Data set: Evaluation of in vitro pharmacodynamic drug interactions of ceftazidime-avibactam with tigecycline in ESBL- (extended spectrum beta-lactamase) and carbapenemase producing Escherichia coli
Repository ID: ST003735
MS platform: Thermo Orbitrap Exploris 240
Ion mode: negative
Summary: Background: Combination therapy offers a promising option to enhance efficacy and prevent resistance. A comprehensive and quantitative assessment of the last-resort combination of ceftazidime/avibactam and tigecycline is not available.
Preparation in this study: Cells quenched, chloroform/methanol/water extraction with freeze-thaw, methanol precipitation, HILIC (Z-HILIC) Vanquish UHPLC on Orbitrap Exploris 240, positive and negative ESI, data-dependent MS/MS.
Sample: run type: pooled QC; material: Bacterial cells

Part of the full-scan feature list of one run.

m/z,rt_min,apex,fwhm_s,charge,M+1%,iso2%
160.8423,7.23,1.8e6,2,-,-,-
153.8688,7.23,6.5e5,5,-,-,-
83.0252,7.23,3.8e5,35,-,-,-
201.8022,7.23,2.0e5,4,-,-,-
172.8425,7.23,1.9e5,4,-,-,-
174.8396,7.23,1.6e5,4,-,-,-
193.8158,7.23,1.3e5,4,-,-,-
189.8583,7.23,9.2e4,6,-,-,-
154.8689,7.23,7.7e4,6,-,-,-
132.8680,7.24,8.6e5,11,-,-,-
247.9439,7.24,5.4e5,4,-,-,-
209.9492,7.24,4.5e5,4,1,17,19
134.8650,7.24,4.3e5,17,-,-,-
155.8659,7.24,4.1e5,4,-,-,-
242.9271,7.24,3.6e5,4,-,-,-
249.9410,7.24,3.1e5,4,-,-,-
134.8663,7.24,2.9e5,12,-,-,-
244.9242,7.24,2.2e5,4,-,-,-
187.8612,7.24,1.3e5,6,-,-,-
61.0181,7.25,1.9e6,14,-,-,-
134.8948,7.25,1.8e6,5,-,-,-
121.0886,7.25,1.3e6,2,-,-,-
164.8363,7.25,7.1e5,3,-,-,-
136.8918,7.25,5.4e5,10,-,-,-
136.8634,7.25,2.1e5,8,-,-,-
190.8595,7.25,1.9e5,6,-,-,-
199.0726,7.26,1.3e6,3,1,10,-
175.8285,7.26,3.3e5,6,-,-,-
185.0569,7.26,3.1e5,4,-,-,-
119.9471,7.26,2.4e5,9,-,-,-
192.8565,7.26,1.5e5,6,-,-,-
133.9919,7.26,1.0e5,17,-,-,-
218.0065,7.26,9.5e4,14,-,-,-
176.8263,7.27,1.4e6,6,-,-,-
174.8272,7.27,1.1e6,7,-,-,-
255.8222,7.27,5.4e5,4,-,-,-
257.8193,7.27,5.3e5,4,-,-,-
277.1194,7.27,4.1e5,4,1,21,-
291.0988,7.27,2.5e5,3,1,24,-
204.0878,7.27,1.9e5,4,-,-,-
259.8162,7.27,1.7e5,4,-,-,-
178.8233,7.27,1.6e5,8,-,-,-
243.9260,7.27,1.4e5,3,-,-,-
96.9698,7.27,1.3e5,6,-,-,-
132.9004,7.27,1.0e5,8,-,-,-
284.7749,7.27,7.7e4,3,-,-,-
197.0569,7.27,7.4e4,3,-,-,-
182.9302,7.29,1.2e6,6,-,-,-
168.8326,7.29,8.2e5,4,-,-,-
329.1529,7.29,7.8e5,5,1,24,31
173.0044,7.29,5.5e5,4,-,-,-
241.0307,7.29,5.1e5,4,1,6,30
184.9274,7.29,4.6e5,9,-,-,-
387.0518,7.29,3.1e5,4,1,21,33
169.8316,7.29,2.8e5,4,-,-,-
189.8616,7.29,2.7e5,3,-,-,-
169.8340,7.29,2.7e5,5,-,-,-
319.0079,7.29,2.6e5,6,-,-,-
246.9459,7.29,2.5e5,3,-,-,-
241.9293,7.29,2.0e5,3,-,-,-
158.8469,7.29,2.0e5,6,-,-,-
248.9428,7.29,1.9e5,3,-,-,-
221.1547,7.29,1.8e5,5,-,-,-
222.9682,7.29,1.4e5,8,-,-,-
191.8589,7.29,1.4e5,4,-,-,-
319.0251,7.29,1.2e5,3,-,-,-
171.0664,7.29,1.1e5,4,-,-,-
321.0050,7.29,1.1e5,6,-,-,-
188.0930,7.29,1.1e5,4,-,-,-
130.9575,7.29,1.1e5,6,-,-,-
250.9387,7.29,1.0e5,3,-,-,-
215.1290,7.29,9.7e4,4,-,-,-
172.8256,7.29,8.6e4,7,-,-,-
386.0553,7.29,8.3e4,3,-,-,-
269.1396,7.29,7.7e4,6,-,-,-
313.0047,7.29,7.5e4,3,-,-,-
166.8352,7.30,1.7e6,4,-,-,-
276.9780,7.30,1.5e6,5,-,-,-
166.8368,7.30,9.2e5,4,-,-,-
265.0377,7.30,8.6e5,3,1,5,7
250.9817,7.30,7.9e5,5,-,-,-
300.9681,7.30,7.8e5,4,-,-,-
159.8454,7.30,6.9e5,4,-,-,-
215.0330,7.30,6.7e5,4,1,8,35
161.8425,7.30,6.0e5,4,-,-,-
278.9751,7.30,5.1e5,5,-,-,-
194.9060,7.30,3.8e5,5,-,-,-
252.9787,7.30,2.8e5,6,-,-,-
328.1688,7.30,2.7e5,5,1,25,32
236.1055,7.30,2.6e5,6,-,-,-
264.0414,7.30,2.5e5,3,-,-,-
222.9908,7.30,2.3e5,5,-,-,-
135.8949,7.30,2.2e5,9,-,-,-
179.9557,7.30,1.5e5,5,-,-,-
158.9393,7.30,1.3e5,5,-,-,-
422.9820,7.30,1.3e5,4,1,35,46
283.0484,7.30,1.2e5,4,-,-,-
266.0373,7.30,1.2e5,3,-,-,-
240.0148,7.30,1.1e5,4,-,-,-
280.9379,7.30,1.1e5,6,-,-,-
325.0045,7.30,1.1e5,4,-,-,-
245.0435,7.30,9.4e4,4,-,-,-
211.9733,7.30,8.6e4,3,-,-,-
221.0309,7.30,8.4e4,4,-,-,-
251.9813,7.30,8.3e4,4,-,-,-
344.9754,7.30,7.9e4,4,-,-,-
363.0154,7.30,7.7e4,4,-,-,-
354.9558,7.30,7.4e4,3,-,-,-
116.9287,7.30,7.3e4,6,-,-,-
210.9318,7.31,1.4e6,6,-,-,-
212.9957,7.31,7.8e5,4,1,12,68
207.9789,7.31,4.1e5,4,1,13,70
152.9368,7.31,3.4e5,34,1,16,74
209.9343,7.31,3.4e5,6,1,15,29
275.9817,7.31,3.2e5,4,-,-,-
241.0014,7.31,2.3e5,4,-,-,-
277.9778,7.31,2.1e5,5,-,-,-
299.9717,7.31,1.8e5,5,-,-,-
440.9926,7.31,1.7e5,4,1,33,47
216.9900,7.31,1.2e5,4,-,-,-
404.9423,7.31,1.1e5,6,-,-,-
302.9651,7.31,9.7e4,4,-,-,-
301.9678,7.31,9.4e4,5,-,-,-
360.9352,7.31,9.3e4,5,-,-,-
369.0120,7.31,8.9e4,4,-,-,-
156.9311,7.31,8.7e4,16,-,-,-
121.9442,7.31,8.3e4,9,-,-,-
234.9979,7.31,8.2e4,6,-,-,-
146.0461,7.31,8.2e4,4,-,-,-
159.9057,7.32,5.3e5,9,1,8,12
131.8901,7.32,3.4e5,14,-,-,-
336.8988,7.32,2.1e5,22,-,-,-
324.9449,7.32,9.5e4,5,-,-,-
183.9310,7.33,1.7e5,9,-,-,-
132.8865,7.34,1.1e6,9,1,11,15
203.1039,7.34,7.1e4,6,-,-,-
257.1145,7.39,2.5e5,6,1,12,-
174.9643,7.41,1.1e5,6,-,-,-
164.8398,7.43,1.3e6,6,-,-,-
94.9251,7.43,8.1e5,11,-,-,-
144.8699,7.43,1.9e5,22,-,-,-
133.0521,7.44,9.2e4,5,-,-,-
292.9461,7.44,7.0e4,17,-,-,-
146.8669,7.45,1.9e5,22,-,-,-
160.8422,7.46,1.6e6,6,-,-,-
258.9212,7.46,6.8e5,20,-,-,-
380.9059,7.46,1.5e5,19,-,-,-
259.9209,7.46,1.4e5,19,-,-,-
206.0494,7.46,7.3e4,6,-,-,-
278.9286,7.46,7.2e4,13,-,-,-
253.9418,7.47,9.5e4,21,-,-,-
356.9158,7.47,8.3e4,18,-,-,-
61.0182,7.48,1.2e6,4,-,-,-
260.9180,7.48,7.5e4,19,-,-,-
234.9312,7.49,2.2e5,22,-,-,-
434.8931,7.49,1.0e5,15,-,-,-
250.9453,7.49,1.0e5,21,-,-,-
379.9096,7.49,8.2e4,14,-,-,-
60.0173,7.50,1.4e6,3,-,-,-
94.9252,7.50,9.7e5,4,-,-,-
252.9418,7.50,5.8e5,21,-,-,-
315.9565,7.50,2.0e5,9,-,-,-
431.1274,7.50,1.6e5,7,1,21,-
268.9016,7.50,1.1e5,12,-,-,-
284.0040,7.52,1.6e5,10,-,-,-
197.0570,7.52,1.0e5,6,-,-,-
216.9651,7.52,9.5e4,16,-,-,-
173.9577,7.52,8.7e4,17,-,-,-
164.8398,7.53,1.1e6,3,-,-,-
280.0097,7.53,7.9e5,11,1,12,81
133.0524,7.53,7.2e5,4,-,-,-
173.8314,7.53,2.5e5,7,-,-,-
169.0604,7.53,1.8e5,8,-,-,-
368.0384,7.53,9.1e4,9,-,-,-
198.9545,7.54,1.7e6,20,-,-,-
92.9281,7.54,1.6e6,13,-,-,-
314.9580,7.54,1.2e6,8,-,-,-
180.0668,7.54,1.1e6,7,1,9,-
133.0523,7.54,9.1e5,6,-,-,-
222.0636,7.54,8.9e5,7,1,5,34
89.0245,7.54,7.2e5,11,-,-,-
185.0836,7.54,6.3e5,6,-,-,-
197.9581,7.54,4.2e5,19,-,-,-
260.0195,7.54,2.9e5,8,-,-,-
300.0409,7.54,1.8e5,6,-,-,-
321.9508,7.54,1.6e5,5,-,-,-
203.1040,7.54,1.5e5,5,-,-,-
70.9462,7.54,1.4e5,13,-,-,-
145.0508,7.54,1.3e5,10,-,-,-
308.9378,7.54,1.2e5,6,-,-,-
328.1689,7.54,1.2e5,12,-,-,-
302.9282,7.54,1.1e5,14,-,-,-
323.9487,7.54,1.0e5,6,-,-,-
262.0166,7.54,9.9e4,8,-,-,-
72.9432,7.54,9.7e4,13,-,-,-
306.0767,7.54,8.5e4,13,-,-,-
246.0426,7.54,8.1e4,8,-,-,-
128.8923,7.55,1.4e6,3,-,-,-
167.8346,7.55,1.2e6,8,-,-,-
94.9252,7.55,1.1e6,8,-,-,-
316.9549,7.55,8.3e5,6,-,-,-
313.9601,7.55,2.8e5,8,-,-,-
199.0458,7.55,2.7e5,11,-,-,-
244.0455,7.55,2.6e5,8,-,-,-
257.9249,7.55,2.0e5,19,-,-,-
199.9541,7.55,1.9e5,17,-,-,-
251.9454,7.55,1.7e5,14,-,-,-
96.9222,7.55,1.7e5,23,-,-,-
236.1056,7.55,1.3e5,14,-,-,-
318.9520,7.55,1.3e5,8,-,-,-
319.9542,7.55,1.2e5,5,-,-,-
200.9514,7.55,1.1e5,15,-,-,-
236.9283,7.55,9.6e4,13,-,-,-
166.0545,7.55,9.5e4,9,-,-,-
433.1244,7.55,8.3e4,7,-,-,-
264.0642,7.55,7.5e4,5,-,-,-
229.0831,7.56,1.5e6,6,1,11,-
317.9529,7.56,1.0e5,8,-,-,-
176.9614,7.56,8.1e4,12,-,-,-
308.0714,7.56,7.5e4,8,-,-,-
329.1529,7.57,2.6e5,13,-,-,-
185.0570,7.57,2.6e5,6,-,-,-
173.0044,7.57,2.3e5,11,-,-,-
313.9085,7.57,2.1e5,21,-,-,-
154.9476,7.57,2.1e5,21,-,-,-
168.9143,7.57,2.0e5,46,-,-,-
241.0307,7.57,1.9e5,11,-,-,-
276.0571,7.57,1.3e5,7,-,-,-
331.1500,7.57,8.7e4,17,1,28,-
243.0276,7.57,8.5e4,10,-,-,-
330.9192,7.58,1.2e6,20,1,22,47
134.8948,7.58,1.0e6,7,-,-,-
172.9581,7.58,6.9e5,21,-,-,-
276.9317,7.58,5.6e5,20,-,-,-
314.9056,7.58,4.3e5,21,1,15,-
231.0720,7.58,2.2e5,8,-,-,-
222.9909,7.58,1.5e5,13,-,-,-
174.9644,7.58,1.5e5,10,-,-,-
319.0079,7.58,1.3e5,12,-,-,-
170.9114,7.58,1.3e5,44,-,-,-
175.0014,7.58,1.3e5,9,-,-,-
360.9354,7.58,9.4e4,5,-,-,-
186.1138,7.58,9.3e4,14,-,-,-
102.0198,7.58,7.9e4,9,-,-,-
250.9817,7.59,7.4e5,13,1,4,40
232.9249,7.59,4.5e5,22,-,-,-
278.9751,7.59,3.9e5,11,-,-,-
220.9712,7.59,3.3e5,14,-,-,-
173.8314,7.59,3.1e5,4,-,-,-
275.9817,7.59,2.5e5,12,-,-,-
196.9945,7.59,1.7e5,12,-,-,-
275.9354,7.59,1.6e5,19,-,-,-
277.9779,7.59,1.6e5,11,-,-,-
265.0378,7.59,1.2e5,9,-,-,-
154.0607,7.59,1.2e5,9,-,-,-
277.9315,7.59,1.1e5,18,-,-,-
211.9315,7.59,1.0e5,6,-,-,-
328.9593,7.59,8.8e4,10,-,-,-
233.9244,7.59,7.6e4,20,-,-,-
403.9462,7.59,7.0e4,6,-,-,-
60.0174,7.60,1.8e6,3,-,-,-
164.8398,7.60,1.7e6,4,1,2,-
92.9281,7.60,1.4e6,6,-,-,-
210.9318,7.60,1.3e6,9,-,-,-
215.0330,7.60,3.3e5,13,1,16,34
329.9229,7.60,3.2e5,19,-,-,-
166.9840,7.60,1.8e5,13,-,-,-
217.0487,7.60,1.0e5,12,-,-,-
204.0880,7.60,9.4e4,6,-,-,-
312.9086,7.61,9.2e5,22,-,-,-
170.0921,7.61,8.4e5,28,-,-,-
311.9122,7.61,2.2e5,22,-,-,-
440.9925,7.61,9.5e4,8,-,-,-
212.9288,7.61,8.0e4,7,-,-,-
324.9449,7.61,7.4e4,13,-,-,-
130.8894,7.62,2.1e6,8,-,-,-
286.9122,7.62,5.9e5,21,-,-,-
137.1047,7.62,4.2e5,16,-,-,-
209.9344,7.62,3.0e5,13,1,18,-
146.0461,7.62,1.7e5,8,-,-,-
119.9472,7.62,1.1e5,8,-,-,-
164.0719,7.62,9.1e4,39,-,-,-
364.8899,7.62,7.4e4,11,-,-,-
167.8347,7.63,1.6e6,10,-,-,-
224.0406,7.63,4.5e5,4,-,-,-
154.0578,7.63,4.4e5,41,-,-,-
288.9092,7.63,2.7e5,15,-,-,-
194.9061,7.63,2.5e5,12,-,-,-
223.0443,7.63,1.4e5,3,-,-,-
302.0179,7.63,1.3e5,5,-,-,-
217.0200,7.63,1.2e5,13,-,-,-
287.9118,7.63,1.0e5,10,-,-,-
134.8949,7.64,1.1e6,12,-,-,-
203.0233,7.64,1.4e5,15,-,-,-
61.0182,7.65,1.7e6,6,-,-,-
217.0032,7.65,7.4e5,14,1,7,-
235.9739,7.65,1.3e5,14,-,-,-
201.8023,7.65,1.1e5,17,-,-,-
191.8585,7.65,7.1e4,6,-,-,-
156.0436,7.66,2.0e6,6,1,5,32
159.9057,7.66,1.1e6,4,-,-,-
158.8470,7.66,2.2e5,15,-,-,-
249.1266,7.66,1.7e5,5,-,-,-
169.8341,7.66,1.4e5,14,-,-,-
161.9030,7.66,1.2e5,11,-,-,-
60.0174,7.67,2.3e6,2,-,-,-
141.0172,7.67,1.0e6,8,1,5,-
173.8315,7.67,3.9e5,5,1,15,38
186.9249,7.67,3.4e5,7,-,-,-
259.8164,7.67,2.0e5,6,-,-,-
178.8234,7.67,7.6e4,6,-,-,-
201.0257,7.68,1.1e6,14,1,6,-
176.8264,7.68,5.4e5,20,-,-,-
255.8224,7.68,5.3e5,9,-,-,-
179.9558,7.68,2.1e5,11,-,-,-
206.9747,7.68,1.1e5,8,-,-,-
219.8456,7.68,9.9e4,11,-,-,-
221.8426,7.68,8.9e4,8,-,-,-
261.8925,7.68,7.2e4,7,-,-,-
159.9057,7.69,1.1e6,2,1,8,-
257.8194,7.69,5.8e5,9,-,-,-
156.9911,7.69,2.3e5,13,-,-,-
180.0880,7.69,2.1e5,6,-,-,-
136.8634,7.69,1.4e5,11,-,-,-
181.9530,7.69,1.0e5,11,-,-,-
234.9760,7.69,9.0e4,12,-,-,-
170.8382,7.69,8.2e4,9,-,-,-
202.0265,7.70,1.4e5,12,1,19,-
178.9784,7.70,8.9e4,46,-,-,-
123.9023,7.71,7.4e4,11,-,-,-
164.8398,7.73,1.7e6,6,-,-,-
275.9817,7.73,8.9e4,8,-,-,-
172.8426,7.73,8.5e4,7,-,-,-
60.0173,7.75,2.2e6,6,-,-,-
313.9086,7.75,1.3e5,7,-,-,-
314.9056,7.76,2.1e5,7,1,15,-
336.8988,7.76,1.1e5,7,-,-,-
132.8865,7.78,9.6e5,9,-,-,-
276.9781,7.78,3.2e5,8,-,-,-
329.9229,7.78,1.8e5,8,-,-,-
300.9682,7.78,1.5e5,7,-,-,-
311.9122,7.78,1.3e5,7,-,-,-
278.9751,7.78,1.2e5,7,-,-,-
199.9541,7.78,8.5e4,16,-,-,-
251.9453,7.78,7.7e4,17,-,-,-
60.0173,7.79,2.0e6,4,-,-,-
332.9162,7.79,3.1e5,8,1,17,11
117.0195,7.80,1.9e6,11,-,-,-
61.0182,7.80,1.4e6,4,-,-,-
258.9211,7.80,4.1e5,16,-,-,-
133.0523,7.80,4.0e5,5,-,-,-
254.9388,7.80,1.2e5,17,-,-,-
275.9353,7.80,9.8e4,15,-,-,-
259.9208,7.80,7.2e4,16,-,-,-
60.0173,7.84,9.7e5,2,-,-,-
116.0354,7.86,3.4e5,4,1,7,14
70.9461,7.86,1.2e5,11,-,-,-
121.0329,7.86,7.5e4,9,-,-,-
133.0522,7.87,7.3e5,8,-,-,-
145.0508,7.87,2.6e5,10,1,7,-
159.0664,7.87,1.4e5,11,-,-,-
72.9432,7.87,9.7e4,9,-,-,-
201.1134,7.87,9.0e4,11,-,-,-
147.0679,7.87,7.5e4,6,-,-,-
119.0351,7.87,7.5e4,79,-,-,-
73.0295,7.88,7.7e5,11,-,-,-
187.0977,7.88,3.1e5,11,1,10,-
131.0351,7.88,2.9e5,9,1,7,-
173.0820,7.88,2.5e5,13,1,11,-
99.0089,7.88,1.4e5,11,-,-,-
129.0325,7.88,1.3e5,11,-,-,-
129.0195,7.88,9.7e4,10,-,-,-
112.9994,7.88,7.4e4,13,-,-,-
215.1290,7.89,8.7e4,12,-,-,-
197.9581,7.90,2.0e5,16,-,-,-
164.8397,7.91,6.6e5,3,-,-,-
105.0194,7.91,2.6e5,10,-,-,-
60.0173,7.92,1.1e6,3,-,-,-
132.8865,7.92,6.4e5,4,-,-,-
75.0088,7.92,3.8e5,12,-,-,-
276.9317,7.92,3.5e5,16,-,-,-
112.9857,7.92,1.9e5,17,-,-,-
88.0041,7.92,1.8e5,11,-,-,-
257.9249,7.92,1.1e5,15,-,-,-
102.0198,7.92,9.5e4,12,-,-,-
173.8313,7.92,7.8e4,4,-,-,-
380.9059,7.92,7.8e4,14,1,23,-
144.0304,7.92,7.4e4,11,-,-,-
198.9545,7.93,7.7e5,16,-,-,-
159.9056,7.94,5.2e5,3,-,-,-
151.0263,7.94,1.7e5,13,-,-,-
234.9312,7.94,1.1e5,17,-,-,-
122.0645,7.94,7.4e4,23,-,-,-
92.9281,7.95,9.6e5,14,-,-,-
132.8865,7.95,7.5e5,5,-,-,-
330.9191,7.95,6.8e5,6,1,25,-
142.0511,7.95,1.2e5,15,-,-,-
135.0314,7.95,1.1e5,36,-,-,-
147.0679,7.95,7.9e4,7,-,-,-
312.9085,7.96,4.9e5,6,-,-,-
